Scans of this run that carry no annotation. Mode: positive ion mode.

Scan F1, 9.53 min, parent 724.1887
>25%: m/z 721.4969 / 720.9904 / 720.4814 / 679.4713 / 525.3623 / 505.3359 / 496.3407 / 467.3134 / 447.2973 / 438.2911 / 409.2683 / 389.2564 / 337.1027 / 175.1360 / 117.0915
5-25%: m/z 621.4181 / 583.4022

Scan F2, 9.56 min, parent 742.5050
>25%: m/z 742.5034
5-25%: m/z 337.1079
<5%: m/z 737.5015 / 719.5293 / 679.4638 / 621.4313 / 563.3763 / 447.3028 / 445.2807 / 387.2374 / 203.1309 / 175.1376 / 117.0929 / 115.0765 / 87.0472

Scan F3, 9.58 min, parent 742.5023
>25%: m/z 742.5032
5-25%: m/z 337.1074 / 115.0753 / 87.0452
<5%: m/z 725.8428 / 719.9983 / 679.4620 / 619.3962 / 591.3773 / 563.3764 / 175.1317 / 117.0904

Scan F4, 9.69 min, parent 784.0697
>25%: m/z 738.5105 / 737.5106 / 679.4589 / 622.4296 / 621.4226 / 564.3871 / 563.3847 / 505.3420 / 448.2916 / 447.2980 / 389.2541 / 337.1085 / 331.2161 / 233.1756 / 215.1465 / 186.1243 / 175.1337 / 157.1227 / 157.1040 / 117.0923 / 115.0757 / 99.0816

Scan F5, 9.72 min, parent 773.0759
>25%: m/z 771.5242
5-25%: m/z 679.4634 / 621.4177 / 564.3854 / 563.3767 / 505.3368 / 448.3013 / 447.2940 / 445.2804 / 389.2508 / 387.2412 / 337.1079 / 233.1798 / 186.1268 / 185.1170 / 175.1342 / 157.1221 / 117.0919 / 115.0758 / 99.0795
<5%: m/z 737.5056 / 620.4147

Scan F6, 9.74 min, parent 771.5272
>25%: m/z 771.5234
5-25%: m/z 447.2948 / 337.1067 / 117.0942 / 115.0758 / 99.0791 / 87.0442
<5%: m/z 679.4588 / 621.4131 / 563.3801 / 561.3606 / 533.3463 / 445.2714 / 417.2436 / 389.2566 / 233.1781 / 175.1340 / 157.1255

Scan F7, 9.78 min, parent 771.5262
>25%: m/z 771.5217
5-25%: m/z 389.2532 / 337.1084 / 117.0919 / 115.0771
<5%: m/z 622.4273 / 505.3362 / 501.3042 / 365.1335 / 233.1841 / 215.1650

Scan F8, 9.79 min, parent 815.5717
>25%: m/z 815.5696
5-25%: m/z 563.3851 / 447.2963
<5%: m/z 795.5508 / 737.5059 / 680.4709 / 679.4719 / 622.4328 / 621.4196 / 561.3776 / 505.3392 / 448.2997 / 389.2558 / 337.1064 / 331.2105 / 186.1245 / 175.1342 / 157.1213 / 157.1026 / 117.0919 / 115.0720 / 99.0830

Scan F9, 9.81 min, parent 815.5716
>25%: m/z 815.5698
5-25%: m/z 505.3365 / 447.2939
<5%: m/z 795.5486 / 737.5079 / 680.4706 / 679.4655 / 622.4276 / 621.4218 / 564.3825 / 563.3832 / 506.3456 / 389.2561 / 337.1071 / 331.2082 / 313.2018 / 233.1792 / 186.1248 / 175.1335 / 157.1044 / 117.0917 / 99.0827

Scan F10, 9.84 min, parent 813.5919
>25%: m/z 795.5447 / 737.5060 / 679.4667 / 621.4244 / 563.3774 / 506.3433 / 505.3380 / 447.2969 / 389.2556 / 337.1047 / 313.1992 / 233.1767 / 215.1498 / 186.1257 / 175.1332 / 157.1225 / 157.1049 / 117.0913 / 115.0767 / 99.0805
5-25%: m/z 390.2555 / 331.2118

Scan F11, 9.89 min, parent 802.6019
>25%: m/z 801.0448 / 800.5461 / 679.4631 / 621.4246 / 563.3820 / 505.3374 / 447.2953 / 389.2554 / 233.1762 / 175.1333 / 117.0916 / 115.0775
5-25%: m/z 795.5499 / 738.5110 / 737.5095 / 564.3835 / 506.3446 / 331.2113 / 313.2014 / 157.1240 / 157.1046 / 99.0821

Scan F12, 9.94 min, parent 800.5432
>25%: m/z 800.5446
5-25%: m/z 744.8480 / 738.5259 / 737.5083 / 679.4651 / 621.4241 / 563.3800 / 505.3376 / 447.2924 / 389.2513 / 337.1049 / 313.1979 / 233.1758 / 200.1221 / 175.1343 / 117.0913 / 115.0773 / 99.0809 / 87.0454
<5%: m/z 795.5499 / 445.2824 / 291.2191

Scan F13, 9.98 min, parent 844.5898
>25%: m/z 844.5907
5-25%: m/z 737.5060 / 621.4224 / 389.2551 / 337.1067 / 186.1239
<5%: m/z 679.4561 / 563.3787 / 505.3366 / 447.2985 / 365.1330 / 331.2199 / 233.1740 / 215.1454 / 175.1347 / 157.1053 / 117.0903 / 99.0836

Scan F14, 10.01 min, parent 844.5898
>25%: m/z 844.5908
5-25%: m/z 563.3788 / 505.3403 / 337.1082 / 117.0912
<5%: m/z 796.5441 / 795.5561 / 738.5150 / 737.4996 / 680.4663 / 679.4636 / 621.4238 / 506.3423 / 447.2960 / 389.2542 / 313.1956 / 215.1482 / 186.1248 / 175.1346 / 157.1048 / 115.0753 / 99.0788

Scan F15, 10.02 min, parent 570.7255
>25%: m/z 570.7217
5-25%: m/z 505.3441 / 365.1420 / 337.1064 / 249.0579 / 203.0952 / 174.0709

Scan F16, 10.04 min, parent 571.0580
>25%: m/z 571.0570
5-25%: m/z 563.3801 / 505.3359 / 389.2560 / 337.1070 / 261.1349 / 249.0656 / 247.0426 / 232.1136 / 209.0342 / 203.0934 / 175.0677 / 174.0723 / 155.0805
<5%: m/z 307.1060

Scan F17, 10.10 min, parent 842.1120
>25%: m/z 796.5701 / 737.5092 / 680.4695 / 679.4630 / 622.4227 / 621.4263 / 619.4100 / 563.3784 / 506.3428 / 505.3416 / 447.2968 / 389.2511 / 337.1068 / 313.2011 / 233.1758 / 215.1462 / 186.1254 / 175.1311 / 157.1077 / 117.0916 / 115.0745 / 99.0846

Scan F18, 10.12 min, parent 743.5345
>25%: m/z 737.5148 / 679.4714 / 621.4205 / 612.4200 / 563.3749 / 554.3764 / 525.8660 / 525.3561 / 505.3361 / 496.3365 / 467.3186 / 448.2980 / 447.2995 / 438.2907 / 409.2702 / 389.2564 / 380.7455 / 380.2466 / 337.1034 / 337.0654 / 157.1219 / 117.0889

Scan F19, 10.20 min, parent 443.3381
>25%: m/z 443.3378
5-25%: m/z 315.0994 / 179.0662
<5%: m/z 333.1061

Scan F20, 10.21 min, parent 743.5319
>25%: m/z 737.5098 / 679.4558 / 621.4210 / 574.3857 / 563.3800 / 525.8616 / 525.3519 / 496.8387 / 496.3315 / 467.3110 / 447.2941 / 438.2894 / 409.2727 / 389.2516 / 380.2501 / 351.2285 / 337.1095 / 233.1759 / 175.1341 / 157.1031 / 117.0918 / 99.0816

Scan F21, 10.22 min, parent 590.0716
>25%: m/z 590.0703
5-25%: m/z 174.0737
<5%: m/z 587.5721 / 563.3790 / 539.2812 / 505.3270 / 447.2918 / 438.2970 / 389.2562 / 380.2445 / 365.1405 / 337.1012 / 331.2113 / 261.1354 / 249.0666 / 232.1145 / 203.0952 / 175.1348

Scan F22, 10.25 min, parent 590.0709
>25%: m/z 590.0714
5-25%: m/z 174.0731
<5%: m/z 587.5530 / 563.3852 / 505.3420 / 467.8124 / 467.3133 / 447.2969 / 409.2740 / 389.2545 / 337.1104 / 307.1053 / 261.1361 / 251.0581 / 249.0684 / 232.1133 / 209.0340 / 203.0928 / 175.0697 / 155.0791 / 154.0562 / 117.0928

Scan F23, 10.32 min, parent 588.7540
>25%: m/z 563.3808 / 558.0132 / 505.3395 / 467.3130 / 447.2938 / 438.2966 / 389.2560 / 365.1434 / 351.2290 / 338.1065 / 337.1031 / 331.2134 / 313.1949 / 307.1067 / 261.1276 / 255.1552 / 232.1138 / 203.0915 / 174.0720

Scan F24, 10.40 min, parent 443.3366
>25%: m/z 443.3363
5-25%: m/z 389.1716 / 315.0997 / 179.0700
<5%: m/z 441.3172 / 105.0349

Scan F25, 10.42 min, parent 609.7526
>25%: m/z 609.7538
5-25%: m/z 563.3792 / 389.2522 / 313.2045
<5%: m/z 505.3318 / 467.3172 / 447.2944 / 445.2739 / 438.2950 / 380.2512 / 261.1357 / 249.0653 / 247.0477 / 203.0933 / 175.1337 / 174.0732 / 115.0745

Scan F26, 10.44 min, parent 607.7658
>25%: m/z 563.3766 / 525.8500 / 505.3380 / 467.3170 / 447.2972 / 438.2860 / 409.7682 / 409.2726 / 389.2539 / 380.2506 / 365.1509 / 331.2085 / 313.1998 / 290.1526 / 249.0652 / 233.1785 / 232.1148 / 215.1502 / 203.0911 / 175.1294 / 174.0710 / 117.0917

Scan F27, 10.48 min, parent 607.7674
>25%: m/z 563.3826 / 505.3364 / 467.3138 / 447.3000 / 438.7921 / 438.2900 / 409.2663 / 389.2546 / 380.2467 / 313.2030 / 233.1752 / 233.1141 / 232.1189 / 203.0945 / 175.1337 / 174.0702 / 155.0783 / 117.0917
5-25%: m/z 545.3719 / 387.2396 / 371.2390 / 331.2086

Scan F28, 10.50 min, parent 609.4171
>25%: m/z 609.4184
5-25%: m/z 505.3394 / 447.2928 / 389.2533
<5%: m/z 564.3820 / 563.3790 / 467.3159 / 448.3044 / 438.2906 / 409.2712 / 380.2461 / 313.2012 / 307.1063 / 247.0457 / 233.1147 / 232.1137 / 209.0298 / 203.0938 / 175.1349 / 174.0723 / 155.0796 / 117.0907

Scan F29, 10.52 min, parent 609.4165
>25%: m/z 609.4175
5-25%: m/z 447.2964 / 389.2536
<5%: m/z 563.3771 / 506.3537 / 505.3400 / 496.3360 / 467.3149 / 438.7895 / 438.2932 / 409.2735 / 380.2489 / 371.2547 / 331.2088 / 313.1980 / 261.1357 / 249.0685 / 232.1132 / 174.0725 / 157.1049 / 117.0933 / 99.0803

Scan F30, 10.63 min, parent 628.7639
>25%: m/z 628.7648
5-25%: m/z 621.4237 / 563.3823 / 505.3336 / 447.2927 / 438.2927 / 389.2501 / 232.1127 / 203.0913 / 175.1333 / 117.0912 / 115.0758
<5%: m/z 506.3325 / 503.3278 / 496.8331 / 496.3401 / 467.3001 / 423.1995 / 409.2703 / 380.2474 / 351.2242 / 261.1314

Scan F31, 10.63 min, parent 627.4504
>25%: m/z 624.0334
5-25%: m/z 625.0368 / 621.4221 / 563.3898 / 542.0135 / 525.3576 / 506.3402 / 505.3361 / 496.3399 / 467.8070 / 467.3105 / 447.2933 / 438.2849 / 409.2676 / 389.2541 / 380.2442 / 363.1340 / 331.2154 / 313.2006 / 203.0919 / 174.0714 / 155.0795

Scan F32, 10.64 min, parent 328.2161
>25%: m/z 279.9061 / 263.8913 / 261.8969 / 258.8871 / 256.8897 / 253.9086 / 251.9124 / 238.8797 / 235.8963 / 233.9012 / 228.8958 / 220.8707 / 210.8857 / 116.9724 / 115.9634
5-25%: m/z 245.8818 / 243.8847 / 240.8772 / 230.8829 / 215.8885 / 212.8795 / 118.9678

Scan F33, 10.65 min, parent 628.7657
>25%: m/z 628.7646
5-25%: m/z 621.4213 / 505.3416 / 467.3133 / 447.2942 / 117.0900
<5%: m/z 563.3828 / 525.3548 / 496.3388 / 438.7910 / 438.2905 / 409.2635 / 389.2536 / 380.7530 / 380.2493 / 371.2420 / 342.2226 / 331.2132 / 232.1142 / 157.1222 / 115.0765 / 99.0819

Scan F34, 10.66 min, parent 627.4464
>25%: m/z 624.0341 / 621.4225 / 563.3787 / 505.3381 / 447.2932 / 438.2881 / 389.2519 / 175.1336
5-25%: m/z 542.0117 / 525.3533 / 503.3234 / 496.3300 / 467.8142 / 467.3113 / 409.7656 / 409.2664 / 380.2463 / 351.7335 / 331.2101 / 203.0944 / 186.1237 / 117.0915

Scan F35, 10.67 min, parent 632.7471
>25%: m/z 629.7663 / 629.4347 / 629.0994
5-25%: m/z 630.4363 / 630.1016 / 628.7763 / 621.4158 / 563.3793 / 307.0972 / 249.0626 / 203.0918 / 174.0694
<5%: m/z 539.2743 / 505.3378 / 447.2924 / 423.1951 / 365.1447 / 286.8827 / 261.1367 / 247.0486 / 209.0294 / 115.9643

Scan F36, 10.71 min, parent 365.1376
>25%: m/z 365.1369
5-25%: m/z 243.0992

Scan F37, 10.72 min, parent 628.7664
>25%: m/z 628.7653
5-25%: m/z 621.4229 / 563.3789 / 505.3382 / 447.2965 / 389.2529
<5%: m/z 622.4271 / 496.3360 / 467.8152 / 467.3149 / 438.7935 / 438.2907 / 409.2678 / 380.7508 / 380.2518 / 371.2426 / 351.2287 / 313.2003 / 203.0919 / 186.1262 / 175.1351 / 117.0912

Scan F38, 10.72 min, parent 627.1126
>25%: m/z 624.0383 / 621.4207 / 563.3777 / 505.3379 / 496.3279 / 467.3082 / 447.2946 / 438.2932 / 409.2697 / 389.2523 / 380.2468 / 331.2100 / 232.1122 / 175.1323 / 117.0911
5-25%: m/z 525.3568 / 438.7906 / 351.2288 / 313.2014 / 186.1249 / 174.0719 / 157.1035

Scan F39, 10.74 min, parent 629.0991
>25%: m/z 629.0996
5-25%: m/z 621.4221 / 563.3797 / 505.3384 / 447.2953 / 438.2927 / 389.2526 / 380.2472
<5%: m/z 564.3819 / 506.3402 / 496.3353 / 467.8143 / 467.3100 / 438.7875 / 409.2702 / 371.2397 / 331.2073 / 313.2027 / 203.0940 / 175.1331 / 117.0914 / 99.0813

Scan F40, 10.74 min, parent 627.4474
>25%: m/z 624.0349 / 621.4189 / 563.3786 / 554.3758 / 506.3471 / 505.3384 / 496.3354 / 467.3140 / 447.2929 / 438.2905 / 409.2674 / 389.2531 / 380.2499 / 186.1270 / 175.1325 / 117.0912
5-25%: m/z 625.0336 / 525.3535 / 351.2268 / 313.2006 / 232.1152 / 203.0928

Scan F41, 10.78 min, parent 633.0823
>25%: m/z 630.1014 / 629.7661 / 629.4348
5-25%: m/z 630.4200 / 629.0981 / 621.4209 / 597.3098 / 563.3824 / 505.3354 / 447.2969 / 365.1480 / 307.1065 / 286.8868 / 261.1353 / 251.0623 / 249.0630 / 247.0458 / 232.1127 / 209.0326 / 203.0930 / 174.0717 / 99.0808

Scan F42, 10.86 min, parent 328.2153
>25%: m/z 279.9045 / 263.8908 / 261.8951 / 256.8898 / 251.9103 / 238.8801 / 235.8975 / 233.9006 / 230.8883 / 228.8953 / 220.8697 / 215.8902 / 210.8835 / 116.9726 / 115.9645
5-25%: m/z 281.8994 / 258.8858 / 253.9077 / 246.9051 / 243.8855 / 240.8744 / 222.8662

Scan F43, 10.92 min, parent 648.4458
>25%: m/z 648.4479 / 337.1061
5-25%: m/z 621.4227 / 563.3796 / 505.3344 / 467.3101 / 447.2936 / 438.2917 / 409.2708 / 389.2534 / 380.2450 / 117.0916
<5%: m/z 525.3549 / 496.3362 / 438.7943 / 409.7693 / 380.7496 / 338.1099 / 313.1973 / 186.1243 / 175.1329 / 157.1224

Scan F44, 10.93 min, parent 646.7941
>25%: m/z 621.4266 / 563.3778 / 505.3379 / 467.3095 / 447.2944 / 438.2903 / 409.2679 / 389.2560 / 337.1063 / 117.0914
5-25%: m/z 622.4256 / 525.3514 / 496.3345 / 438.7912 / 409.7700 / 380.2472 / 371.2434 / 351.2238 / 313.2012 / 233.1759 / 175.1321 / 157.1249

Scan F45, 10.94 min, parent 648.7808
>25%: m/z 648.7814 / 337.1074
5-25%: m/z 621.4198 / 563.3794 / 525.3539 / 505.3358 / 496.3368 / 467.3139 / 447.2957 / 438.7903 / 438.2897 / 409.2685 / 389.2504 / 380.2484 / 186.1243 / 175.1326 / 117.0917
<5%: m/z 554.3721 / 506.3413 / 409.7706 / 351.2281 / 338.1088

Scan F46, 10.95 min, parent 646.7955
>25%: m/z 621.4199 / 563.3751 / 525.3604 / 505.3369 / 496.3353 / 467.8115 / 467.3155 / 447.2986 / 438.7891 / 438.2916 / 409.2701 / 389.2532 / 380.2463 / 337.1055 / 175.1332 / 117.0916
5-25%: m/z 622.4200 / 409.7730 / 371.2399 / 331.2106 / 233.1755 / 186.1266

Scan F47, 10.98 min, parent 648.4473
>25%: m/z 648.4471
5-25%: m/z 621.4209 / 563.3772 / 505.3365 / 447.2944 / 438.2925 / 409.2690 / 389.2515 / 337.1062 / 117.0916
<5%: m/z 622.4229 / 496.3317 / 467.3149 / 409.7704 / 380.2483 / 371.2405 / 342.2216 / 331.2105 / 313.2009 / 233.1749 / 186.1236 / 175.1339

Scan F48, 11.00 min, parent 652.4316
>25%: m/z 649.4504 / 649.1143 / 648.7806 / 337.1059
5-25%: m/z 649.7836 / 648.4510 / 621.4201 / 597.3190 / 563.3798 / 539.2759 / 447.2928 / 365.1480 / 338.1090 / 307.1052 / 261.1354 / 249.0630 / 232.1175 / 174.0736
<5%: m/z 481.2309 / 247.0487 / 209.0318 / 203.0951

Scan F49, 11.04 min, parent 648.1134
>25%: m/z 648.1120
5-25%: m/z 621.4261 / 563.3772 / 505.3385 / 447.2959 / 438.2926 / 409.2723 / 389.2526 / 337.1057 / 117.0922
<5%: m/z 525.3492 / 496.3333 / 467.8131 / 448.2968 / 438.7950 / 380.7521 / 380.2464 / 371.2429 / 338.1107 / 331.2098 / 313.2002 / 186.1240

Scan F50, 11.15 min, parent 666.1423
>25%: m/z 621.4163 / 563.3762 / 525.3610 / 505.3362 / 496.3325 / 467.3067 / 447.2950 / 438.7929 / 438.2907 / 409.7716 / 409.2703 / 389.2516 / 380.2466 / 351.2304 / 233.1729 / 215.1461 / 186.1231 / 175.1347 / 157.1230 / 117.0910 / 115.0759 / 99.0812

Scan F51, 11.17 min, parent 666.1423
>25%: m/z 622.4280 / 621.4199 / 563.3822 / 525.3464 / 506.3393 / 505.3351 / 496.3326 / 467.3140 / 447.2937 / 438.2878 / 409.2663 / 389.2539 / 380.2497 / 331.2103 / 313.1994 / 233.1749 / 186.1261 / 175.1324 / 157.1030 / 117.0906 / 99.0805
5-25%: m/z 564.3863

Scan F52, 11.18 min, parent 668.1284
>25%: m/z 668.1280
5-25%: m/z 621.4208 / 563.3792 / 525.3515 / 505.3354 / 496.3322 / 467.3087 / 447.2962 / 438.7917 / 438.2899 / 409.7729 / 409.2685 / 389.2542 / 380.2479 / 331.2094 / 313.2012 / 186.1245 / 175.1346 / 117.0921
<5%: m/z 496.8359 / 380.7511 / 371.2437

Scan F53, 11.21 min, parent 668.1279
>25%: m/z 668.1277
5-25%: m/z 621.4213 / 563.3785 / 525.3548 / 505.3374 / 496.8389 / 496.3283 / 467.8143 / 467.3110 / 447.2939 / 438.7931 / 438.2916 / 409.2684 / 389.2536 / 380.2464 / 351.2271 / 342.2236 / 313.1987 / 203.0931 / 186.1231 / 175.1340 / 117.0920

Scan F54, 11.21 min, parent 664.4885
>25%: m/z 621.4205 / 563.3771 / 525.3527 / 505.3373 / 496.8331 / 496.3318 / 467.8117 / 467.3126 / 447.2927 / 438.7925 / 438.2881 / 409.7726 / 409.2681 / 389.2535 / 380.2507 / 371.2437 / 351.2264 / 313.1984 / 233.1752 / 186.1233 / 175.1333 / 117.0915

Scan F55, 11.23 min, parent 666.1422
>25%: m/z 622.4216 / 621.4191 / 564.3848 / 563.3802 / 525.8605 / 525.3563 / 505.3359 / 496.3333 / 467.3163 / 447.2926 / 438.7914 / 438.2883 / 409.7681 / 409.2701 / 389.2527 / 380.2485 / 313.2000 / 233.1747 / 186.1250 / 175.1332 / 117.0916
5-25%: m/z 351.2245

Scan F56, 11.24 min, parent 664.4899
>25%: m/z 621.4216 / 563.3781 / 525.3539 / 505.3376 / 496.3305 / 467.3109 / 447.2947 / 438.7930 / 438.2907 / 409.7695 / 409.2688 / 389.2531 / 380.2509 / 351.2273 / 313.1993 / 233.1749 / 186.1241 / 175.1330 / 157.1234 / 157.1033 / 117.0915 / 99.0802

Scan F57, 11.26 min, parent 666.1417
>25%: m/z 622.4241 / 621.4236 / 563.3781 / 525.3506 / 505.3379 / 496.8355 / 496.3333 / 467.3117 / 447.2971 / 438.2893 / 409.7745 / 409.2707 / 389.2513 / 380.2520 / 351.2253 / 331.2079 / 313.1995 / 233.1755 / 186.1246 / 175.1346 / 157.1037 / 117.0916

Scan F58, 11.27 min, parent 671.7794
>25%: m/z 668.7974 / 668.4626 / 668.1276
5-25%: m/z 669.1324 / 667.7857 / 621.4199 / 563.3807 / 539.2759 / 365.1501 / 249.0634 / 247.0508 / 232.1156 / 203.0930 / 191.0213 / 174.0729
<5%: m/z 669.8081 / 597.3126 / 541.2681 / 331.2077 / 307.1047 / 155.0761 / 99.0796

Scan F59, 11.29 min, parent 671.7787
>25%: m/z 668.7979 / 668.4637 / 668.1306
5-25%: m/z 669.1311 / 667.7962 / 597.3159 / 505.3338 / 423.1845 / 307.1078 / 261.1330 / 249.0591 / 232.1146 / 174.0738
<5%: m/z 655.3625 / 621.4240 / 563.3785 / 389.2514 / 365.1448 / 209.0314 / 203.0953 / 175.0717 / 99.0809

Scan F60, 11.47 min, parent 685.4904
>25%: m/z 679.4583 / 622.4283 / 621.4190 / 563.3784 / 554.3670 / 505.3360 / 496.8354 / 496.3306 / 467.8122 / 467.3086 / 447.2945 / 438.7900 / 438.2912 / 409.2670 / 389.2507 / 380.2487 / 351.2267 / 331.2128 / 233.1758 / 175.1326 / 157.1229 / 117.0903

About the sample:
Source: Homo sapiens
Mass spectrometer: maXis
Preparation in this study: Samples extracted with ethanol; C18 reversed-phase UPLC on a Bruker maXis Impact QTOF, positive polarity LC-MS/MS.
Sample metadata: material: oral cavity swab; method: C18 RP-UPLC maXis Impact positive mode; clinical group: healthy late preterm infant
